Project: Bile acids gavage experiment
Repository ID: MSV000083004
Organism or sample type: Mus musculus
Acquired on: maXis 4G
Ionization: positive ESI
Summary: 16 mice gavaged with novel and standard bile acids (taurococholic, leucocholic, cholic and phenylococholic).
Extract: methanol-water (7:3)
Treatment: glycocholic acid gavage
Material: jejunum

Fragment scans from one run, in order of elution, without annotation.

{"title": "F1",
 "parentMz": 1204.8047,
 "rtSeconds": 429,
 "ions": [[482.3212,100],[483.3232,29],[484.3271,4],[963.6380,39],[964.6403,19],[965.6481,7]]}

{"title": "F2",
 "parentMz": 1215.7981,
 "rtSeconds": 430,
 "ions": [[482.2543,4],[482.3206,100],[483.3239,27],[484.3255,6],[504.3036,64],[505.3058,14],[963.6445,24],[964.6517,7],[965.6500,5],[985.6168,17],[986.6199,14]]}

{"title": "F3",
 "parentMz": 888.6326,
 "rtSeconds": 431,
 "ions": [[216.0599,5],[341.3042,54],[342.3057,15],[464.3121,22],[465.3120,9],[482.3221,100],[483.3253,24],[484.3308,6],[546.3469,5]]}

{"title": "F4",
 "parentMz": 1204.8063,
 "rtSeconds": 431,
 "ions": [[482.3203,100],[483.3241,20],[484.3245,7],[963.6417,34],[964.6511,17],[965.6343,5]]}

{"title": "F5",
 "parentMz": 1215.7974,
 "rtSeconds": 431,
 "ions": [[482.3211,100],[483.3208,31],[504.2521,4],[504.3024,48],[505.3100,12],[524.3652,7],[546.3478,5],[548.3813,5],[963.6356,18],[964.6429,9],[965.6186,4],[985.6268,19],[986.6237,11]]}

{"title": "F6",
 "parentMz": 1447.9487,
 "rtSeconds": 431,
 "ions": [[482.3206,100],[483.3246,27],[484.3277,5],[963.6384,20],[964.6447,14],[965.6440,4]]}

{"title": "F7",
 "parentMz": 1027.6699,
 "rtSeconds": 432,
 "ions": [[104.1083,11],[487.2764,5],[524.3664,10],[546.3503,100],[547.3550,23],[548.3590,5]]}

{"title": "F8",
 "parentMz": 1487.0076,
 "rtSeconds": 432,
 "ions": [[524.3691,100],[525.3713,27],[1005.6898,33],[1006.6931,20],[1007.6978,5]]}

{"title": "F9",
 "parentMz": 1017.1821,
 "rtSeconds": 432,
 "ions": [[504.3081,5],[524.3696,100],[525.3716,43],[526.3715,9],[527.3823,4],[546.2834,4],[546.3503,81],[547.3519,33],[548.3572,5]]}

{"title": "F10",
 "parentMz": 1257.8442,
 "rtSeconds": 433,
 "ions": [[524.3673,100],[525.3004,10],[525.3697,25],[526.3731,7],[546.3513,19],[547.3580,6],[1027.6642,12],[1028.6606,5],[1048.7417,7]]}

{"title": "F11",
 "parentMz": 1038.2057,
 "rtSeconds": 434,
 "ions": [[524.3674,91],[525.3707,31],[526.3716,8],[546.3491,100],[547.3514,27],[548.3555,7],[1027.6561,4]]}

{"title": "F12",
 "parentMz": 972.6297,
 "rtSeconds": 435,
 "ions": [[104.1077,8],[184.0727,10],[524.3675,100],[525.3721,33],[526.3751,5]]}

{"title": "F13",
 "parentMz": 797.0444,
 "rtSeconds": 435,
 "ions": [[104.1079,22],[184.0744,10],[487.2760,9],[524.3674,92],[525.3713,23],[526.3738,4],[546.3508,100],[547.3532,27],[548.3616,6]]}

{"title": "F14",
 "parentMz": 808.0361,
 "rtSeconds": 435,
 "ions": [[104.1065,15],[487.2786,11],[524.3707,6],[546.3505,100],[547.3546,31],[548.3629,6]]}

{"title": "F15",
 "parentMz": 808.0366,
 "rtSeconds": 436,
 "ions": [[104.1084,13],[487.2791,7],[488.2802,7],[524.3718,5],[546.3523,100],[547.3554,26],[548.3505,4]]}

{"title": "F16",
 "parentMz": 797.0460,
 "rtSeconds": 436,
 "ions": [[104.1082,21],[184.0723,8],[487.2758,5],[524.3705,88],[525.3687,24],[546.3504,100],[547.3524,30],[548.3583,4]]}

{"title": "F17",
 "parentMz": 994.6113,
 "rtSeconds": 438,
 "ions": [[104.1079,11],[184.0726,6],[487.2767,7],[524.3680,100],[525.3696,32],[526.3781,6],[546.3508,84],[547.3508,26],[548.3574,4]]}

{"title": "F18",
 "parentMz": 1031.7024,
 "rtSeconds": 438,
 "ions": [[104.1077,14],[184.0715,7],[524.3695,100],[525.3702,23],[526.3779,5],[546.3494,72],[547.3602,20],[548.3583,4]]}

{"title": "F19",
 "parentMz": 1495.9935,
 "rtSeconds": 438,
 "ions": [[184.0719,6],[524.3670,100],[525.3707,21],[526.3674,5],[546.3490,36],[547.3294,7],[1047.7351,66],[1048.7457,25],[1049.7556,9]]}

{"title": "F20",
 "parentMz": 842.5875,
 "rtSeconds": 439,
 "ions": [[104.1076,32],[487.2769,29],[488.2867,5],[546.3497,100],[547.3519,21],[548.3521,5]]}

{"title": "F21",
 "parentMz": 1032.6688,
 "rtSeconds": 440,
 "ions": [[508.3369,7],[524.3692,100],[525.3719,30],[526.3213,6],[546.3522,67],[547.3510,24],[548.3073,7],[548.3631,8],[550.3852,24],[551.3849,6]]}

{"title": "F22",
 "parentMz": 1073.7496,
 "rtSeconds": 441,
 "ions": [[104.1071,26],[184.0726,7],[466.3297,17],[467.3268,5],[487.2802,10],[524.3692,52],[525.3729,9],[546.3483,100],[547.3556,30],[548.2968,7],[548.3548,4],[550.3842,74],[551.3917,28],[1070.7157,7],[1073.7515,28]]}

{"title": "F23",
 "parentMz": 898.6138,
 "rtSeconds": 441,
 "ions": [[104.1072,14],[169.0268,6],[337.2682,5],[487.2762,16],[546.3516,100],[547.3547,29],[548.3582,5]]}

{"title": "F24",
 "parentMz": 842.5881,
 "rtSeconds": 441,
 "ions": [[104.1083,38],[487.2816,25],[488.3029,10],[493.2346,4],[546.3503,100],[547.3590,22],[572.3768,6]]}

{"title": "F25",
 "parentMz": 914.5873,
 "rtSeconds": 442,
 "ions": [[104.1060,6],[118.0869,4],[169.0255,6],[245.2254,8],[294.3107,21],[312.3212,12],[313.2723,6],[313.3432,4],[337.2771,7],[425.3016,8],[448.2999,5],[450.3284,7],[466.3300,100],[467.3296,26],[468.3409,13],[471.2375,10],[546.3487,14],[547.3702,11],[572.3633,8]]}

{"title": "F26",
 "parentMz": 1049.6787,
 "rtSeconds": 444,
 "ions": [[104.1070,6],[341.3007,22],[342.3065,6],[421.2661,8],[508.2983,9],[524.3671,100],[525.3717,28],[526.3100,41],[527.3143,8],[546.3551,5]]}

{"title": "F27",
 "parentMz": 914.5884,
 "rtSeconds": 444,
 "ions": [[106.0512,5],[137.0510,6],[159.0934,7],[169.0234,10],[172.0348,5],[223.1653,5],[292.0429,4],[294.3085,7],[312.3115,4],[314.3135,5],[337.2650,11],[339.2686,6],[341.3022,15],[377.1884,5],[425.2892,6],[460.8458,4],[466.3259,100],[467.3322,40],[468.3395,23],[471.2450,9],[487.2823,7],[524.3629,9],[546.3489,21],[547.3602,8],[572.3677,6],[573.3626,11]]}

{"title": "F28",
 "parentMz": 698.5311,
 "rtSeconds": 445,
 "ions": [[346.2685,100],[347.2716,18],[375.2486,17],[376.2542,7]]}

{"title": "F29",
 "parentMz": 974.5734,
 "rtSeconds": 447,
 "ions": [[88.0393,4],[104.1097,5],[106.0504,26],[155.0132,5],[184.0716,8],[260.0476,11],[341.3026,100],[342.3051,18],[354.2928,12],[421.2665,45],[422.2716,12],[508.3004,26],[509.3078,9],[524.3698,32],[525.3705,12],[526.3118,63],[527.3154,14]]}

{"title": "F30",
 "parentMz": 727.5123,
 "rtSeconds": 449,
 "ions": [[184.0736,14],[375.2471,100],[376.2498,20]]}
